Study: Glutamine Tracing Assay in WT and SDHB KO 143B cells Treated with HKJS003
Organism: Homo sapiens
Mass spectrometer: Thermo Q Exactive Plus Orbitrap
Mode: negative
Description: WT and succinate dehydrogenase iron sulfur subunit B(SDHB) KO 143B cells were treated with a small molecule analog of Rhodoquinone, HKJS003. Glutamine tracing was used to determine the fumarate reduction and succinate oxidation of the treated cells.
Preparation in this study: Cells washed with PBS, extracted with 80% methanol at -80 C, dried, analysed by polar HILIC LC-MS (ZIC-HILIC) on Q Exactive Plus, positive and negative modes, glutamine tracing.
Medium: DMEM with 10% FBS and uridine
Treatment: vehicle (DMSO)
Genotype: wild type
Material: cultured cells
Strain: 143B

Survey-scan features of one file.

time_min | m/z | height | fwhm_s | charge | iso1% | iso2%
9.57 | 99.008 | 8.7e4 | 6 | - | - | -
9.57 | 180.989 | 7.7e4 | 12 | - | - | -
9.57 | 179.071 | 7.2e4 | 6 | - | - | -
9.58 | 475.990 | 5.6e4 | 19 | - | - | -
9.59 | 96.975 | 1.2e5 | 13 | - | - | -
9.59 | 153.091 | 9.2e4 | 19 | - | - | -
9.59 | 198.898 | 8.7e4 | 9 | - | - | -
9.59 | 149.060 | 6.8e4 | 19 | - | - | -
9.59 | 261.110 | 5.7e4 | 10 | - | - | -
9.59 | 240.984 | 5.6e4 | 11 | - | - | -
9.62 | 96.965 | 2.8e5 | 7 | - | - | -
9.62 | 225.089 | 2.6e5 | 3 | - | - | -
9.62 | 228.089 | 2.4e5 | 12 | - | - | -
9.62 | 133.008 | 2.2e5 | 6 | - | - | -
9.62 | 96.959 | 1.9e5 | 4 | - | - | -
9.62 | 198.917 | 1.6e5 | 27 | - | - | -
9.62 | 241.084 | 1.6e5 | 4 | - | - | -
9.62 | 240.089 | 1.2e5 | 4 | - | - | -
9.62 | 253.084 | 1.1e5 | 10 | - | - | -
9.62 | 139.014 | 9.6e4 | 11 | - | - | -
9.62 | 96.963 | 9.4e4 | 13 | - | - | -
9.62 | 278.116 | 7.6e4 | 4 | - | - | -
9.62 | 227.093 | 7.5e4 | 4 | - | - | -
9.62 | 234.100 | 7.4e4 | 4 | - | - | -
9.62 | 285.111 | 6.5e4 | 4 | - | - | -
9.62 | 294.111 | 5.7e4 | 6 | - | - | -
9.62 | 480.982 | 1.2e5 | 9 | 1 | 16 | -
9.62 | 316.869 | 7.0e4 | 16 | - | - | -
9.64 | 357.000 | 4.1e5 | 17 | 1 | 7 | -
9.64 | 390.901 | 2.9e5 | 15 | - | - | -
9.64 | 90.026 | 1.9e5 | 22 | - | - | -
9.64 | 74.998 | 1.8e5 | 14 | - | - | -
9.64 | 412.870 | 1.6e5 | 20 | 1 | 26 | -
9.64 | 72.992 | 1.5e5 | 17 | - | - | -
9.64 | 610.800 | 1.4e5 | 16 | - | - | -
9.64 | 196.950 | 1.4e5 | 16 | - | - | -
9.64 | 436.828 | 1.3e5 | 17 | - | - | -
9.64 | 376.952 | 1.1e5 | 13 | - | - | -
9.64 | 72.016 | 1.0e5 | 9 | - | - | -
9.64 | 111.044 | 1.0e5 | 59 | - | - | -
9.64 | 91.039 | 9.7e4 | 40 | - | - | -
9.64 | 282.045 | 9.2e4 | 9 | - | - | -
9.64 | 308.058 | 7.8e4 | 24 | - | - | -
9.64 | 380.945 | 7.0e4 | 9 | - | - | -
9.64 | 274.026 | 6.6e4 | 7 | - | - | -
9.64 | 277.977 | 6.5e4 | 11 | - | - | -
9.64 | 284.062 | 5.7e4 | 4 | - | - | -
9.67 | 279.035 | 4.0e5 | 9 | 1 | 25 | -
9.67 | 74.023 | 3.8e5 | 13 | - | - | -
9.67 | 158.924 | 3.8e5 | 17 | - | - | -
9.67 | 71.013 | 3.7e5 | 16 | - | - | -
9.67 | 98.973 | 3.5e5 | 19 | - | - | -
9.67 | 275.022 | 2.1e5 | 9 | 1 | 29 | -
9.67 | 222.057 | 2.0e5 | 10 | - | - | -
9.67 | 260.026 | 1.8e5 | 17 | - | - | -
9.67 | 324.981 | 1.5e5 | 10 | - | - | -
9.67 | 281.042 | 1.5e5 | 8 | - | - | -
9.67 | 73.019 | 1.2e5 | 13 | - | - | -
9.67 | 278.032 | 1.0e5 | 10 | - | - | -
9.67 | 235.004 | 9.6e4 | 6 | - | - | -
9.67 | 295.988 | 7.7e4 | 14 | - | - | -
9.67 | 101.034 | 7.1e4 | 14 | - | - | -
9.67 | 261.038 | 6.5e4 | 10 | - | - | -
9.67 | 282.052 | 6.1e4 | 4 | - | - | -
9.67 | 438.181 | 5.6e4 | 26 | - | - | -
9.67 | 335.961 | 8.6e4 | 11 | 1 | 21 | 18
9.67 | 375.954 | 6.1e4 | 13 | - | - | -
9.69 | 116.024 | 4.1e5 | 9 | - | - | -
9.69 | 94.003 | 4.0e5 | 10 | - | - | -
9.69 | 117.018 | 3.4e5 | 27 | - | - | -
9.69 | 135.030 | 2.2e5 | 16 | - | - | -
9.69 | 147.030 | 2.2e5 | 9 | - | - | -
9.69 | 146.054 | 2.1e5 | 7 | - | - | -
9.69 | 204.089 | 2.1e5 | 9 | - | - | -
9.69 | 132.019 | 2.0e5 | 7 | - | - | -
9.69 | 158.071 | 1.9e5 | 10 | - | - | -
9.69 | 176.046 | 1.9e5 | 6 | - | - | -
9.69 | 158.035 | 1.8e5 | 13 | - | - | -
9.69 | 232.990 | 1.8e5 | 16 | - | - | -
9.69 | 182.996 | 1.8e5 | 40 | - | - | -
9.69 | 199.062 | 1.8e5 | 7 | - | - | -
9.69 | 155.035 | 1.6e5 | 11 | - | - | -
9.69 | 283.049 | 1.6e5 | 9 | - | - | -
9.69 | 148.062 | 1.5e5 | 9 | - | - | -
9.69 | 226.073 | 1.4e5 | 6 | - | - | -
9.69 | 150.979 | 1.4e5 | 10 | - | - | -
9.69 | 242.990 | 1.4e5 | 11 | - | - | -
9.69 | 211.073 | 1.4e5 | 7 | - | - | -
9.69 | 278.976 | 1.4e5 | 16 | - | - | -
9.69 | 142.040 | 1.4e5 | 6 | - | - | -
9.69 | 165.018 | 1.4e5 | 11 | - | - | -
9.69 | 153.030 | 1.3e5 | 24 | - | - | -
9.69 | 227.105 | 1.3e5 | 4 | - | - | -
9.69 | 277.028 | 1.2e5 | 9 | - | - | -
9.69 | 238.977 | 1.2e5 | 13 | 1 | 10 | -
9.69 | 89.013 | 1.2e5 | 10 | - | - | -
9.69 | 129.031 | 1.2e5 | 7 | - | - | -
9.69 | 251.105 | 1.1e5 | 5 | - | - | -
9.69 | 149.054 | 1.1e5 | 9 | - | - | -
9.69 | 230.991 | 1.1e5 | 9 | - | - | -
9.69 | 510.861 | 1.0e5 | 17 | - | - | -
9.69 | 211.134 | 9.0e4 | 6 | - | - | -
9.69 | 323.983 | 8.6e4 | 10 | - | - | -
9.69 | 278.039 | 8.5e4 | 7 | - | - | -
9.69 | 238.085 | 8.2e4 | 4 | - | - | -
9.69 | 83.013 | 7.8e4 | 26 | - | - | -
9.69 | 298.859 | 7.8e4 | 13 | - | - | -
9.69 | 254.105 | 6.4e4 | 4 | - | - | -
9.69 | 238.073 | 5.8e4 | 7 | - | - | -
9.69 | 254.116 | 5.7e4 | 4 | - | - | -
9.69 | 478.922 | 5.7e4 | 17 | - | - | -
9.69 | 241.987 | 5.5e4 | 7 | - | - | -
9.69 | 374.957 | 1.8e5 | 14 | - | - | -
9.69 | 447.818 | 7.3e4 | 16 | - | - | -
9.69 | 570.911 | 7.1e4 | 14 | 1 | 26 | -
9.71 | 276.980 | 3.4e5 | 14 | - | - | -
9.71 | 322.986 | 2.4e5 | 16 | - | - | -
9.71 | 472.934 | 1.3e5 | 12 | 1 | 19 | 37
9.71 | 534.805 | 1.2e5 | 19 | - | - | -
9.71 | 488.878 | 9.8e4 | 11 | - | - | -
9.71 | 182.058 | 8.3e4 | 14 | - | - | -
9.71 | 141.055 | 8.0e4 | 7 | - | - | -
9.71 | 172.051 | 7.3e4 | 7 | - | - | -
9.71 | 288.131 | 6.0e4 | 9 | - | - | -
9.72 | 338.989 | 4.1e5 | 10 | 1 | 6 | -
9.72 | 429.021 | 9.1e4 | 13 | - | - | -
9.74 | 412.883 | 2.9e5 | 20 | - | - | -
9.74 | 225.061 | 2.6e5 | 13 | - | - | -
9.74 | 364.945 | 9.3e4 | 9 | - | - | -
9.74 | 234.985 | 7.5e4 | 14 | - | - | -
9.74 | 236.096 | 5.8e4 | 30 | - | - | -
9.74 | 467.152 | 9.9e4 | 12 | 1 | 21 | -
9.76 | 495.183 | 2.4e5 | 13 | - | - | -
9.76 | 76.003 | 1.4e5 | 6 | - | - | -
9.76 | 260.125 | 8.9e4 | 17 | - | - | -
9.76 | 330.880 | 5.8e4 | 23 | - | - | -
9.77 | 269.916 | 1.0e5 | 11 | 1 | 11 | -
9.79 | 481.167 | 2.7e5 | 12 | 1 | 23 | -
9.79 | 437.177 | 2.1e5 | 28 | - | - | -
9.79 | 509.198 | 1.4e5 | 14 | 1 | 25 | -
9.79 | 313.116 | 1.0e5 | 10 | - | - | -
9.79 | 169.123 | 7.8e4 | 25 | - | - | -
9.79 | 277.033 | 7.4e4 | 9 | - | - | -
9.79 | 150.001 | 6.1e4 | 6 | - | - | -
9.79 | 134.061 | 5.7e4 | 6 | - | - | -
9.79 | 395.130 | 1.1e5 | 26 | 1 | 18 | -
9.79 | 314.113 | 9.0e4 | 10 | - | - | -
9.79 | 496.187 | 6.2e4 | 14 | - | - | -
9.81 | 179.884 | 1.9e5 | 29 | - | - | -
9.81 | 200.173 | 5.5e4 | 10 | - | - | -
9.81 | 409.146 | 3.3e5 | 28 | - | - | -
9.81 | 423.162 | 3.1e5 | 26 | 1 | 24 | -
9.81 | 387.011 | 8.1e4 | 10 | - | - | -
9.81 | 394.847 | 6.6e4 | 22 | - | - | -
9.83 | 236.903 | 3.4e5 | 28 | - | - | -
9.83 | 198.893 | 2.4e5 | 32 | - | - | -
9.83 | 255.100 | 1.4e5 | 6 | - | - | -
9.83 | 142.040 | 1.3e5 | 12 | - | - | -
9.83 | 217.073 | 1.3e5 | 12 | - | - | -
9.83 | 199.062 | 1.3e5 | 13 | - | - | -
9.83 | 132.040 | 1.1e5 | 14 | - | - | -
9.83 | 176.082 | 8.7e4 | 16 | - | - | -
9.83 | 140.034 | 7.2e4 | 7 | - | - | -
9.83 | 434.865 | 7.1e4 | 32 | - | - | -
9.83 | 147.055 | 7.1e4 | 12 | - | - | -
9.83 | 239.069 | 6.3e4 | 6 | - | - | -
9.83 | 231.100 | 6.1e4 | 7 | - | - | -
9.83 | 273.111 | 5.7e4 | 4 | - | - | -
9.83 | 118.926 | 5.6e4 | 6 | - | - | -
9.84 | 454.839 | 7.0e4 | 27 | - | - | -
9.86 | 289.033 | 4.2e5 | 12 | - | - | -
9.86 | 131.083 | 3.0e5 | 133 | - | - | -
9.86 | 133.991 | 1.5e5 | 82 | - | - | -
9.86 | 274.141 | 1.2e5 | 12 | - | - | -
9.86 | 176.889 | 9.1e4 | 22 | - | - | -
9.86 | 410.149 | 6.7e4 | 24 | - | - | -
9.86 | 535.038 | 1.2e5 | 10 | 1 | 17 | -
9.86 | 388.959 | 5.9e4 | 12 | - | - | -
9.88 | 194.900 | 3.8e5 | 32 | - | - | -
9.88 | 314.880 | 9.6e4 | 42 | - | - | -
9.88 | 265.148 | 7.5e4 | 59 | - | - | -
9.91 | 152.985 | 1.1e5 | 17 | - | - | -
9.91 | 603.966 | 7.7e4 | 14 | - | - | -
9.91 | 226.996 | 6.7e4 | 13 | - | - | -
9.91 | 507.984 | 1.9e5 | 14 | - | - | -
9.93 | 263.476 | 3.9e5 | 13 | 2 | 24 | -
9.93 | 573.964 | 3.2e5 | 13 | 1 | 34 | -
9.93 | 508.980 | 2.7e5 | 12 | 1 | 40 | -
9.93 | 136.990 | 1.3e5 | 111 | - | - | -
9.93 | 545.970 | 1.2e5 | 16 | - | - | -
9.93 | 170.996 | 1.2e5 | 67 | - | - | -
9.93 | 723.913 | 9.0e4 | 16 | - | - | -
9.93 | 96.976 | 8.7e4 | 9 | - | - | -
9.93 | 132.041 | 7.7e4 | 10 | - | - | -
9.93 | 179.071 | 6.2e4 | 13 | - | - | -
9.93 | 264.474 | 5.6e4 | 13 | - | - | -
9.95 | 426.023 | 3.7e5 | 13 | - | - | -
9.95 | 625.936 | 1.4e5 | 14 | 1 | 48 | 31
9.95 | 563.033 | 1.2e5 | 13 | 1 | 18 | -
9.95 | 286.478 | 9.6e4 | 12 | 2 | 39 | -
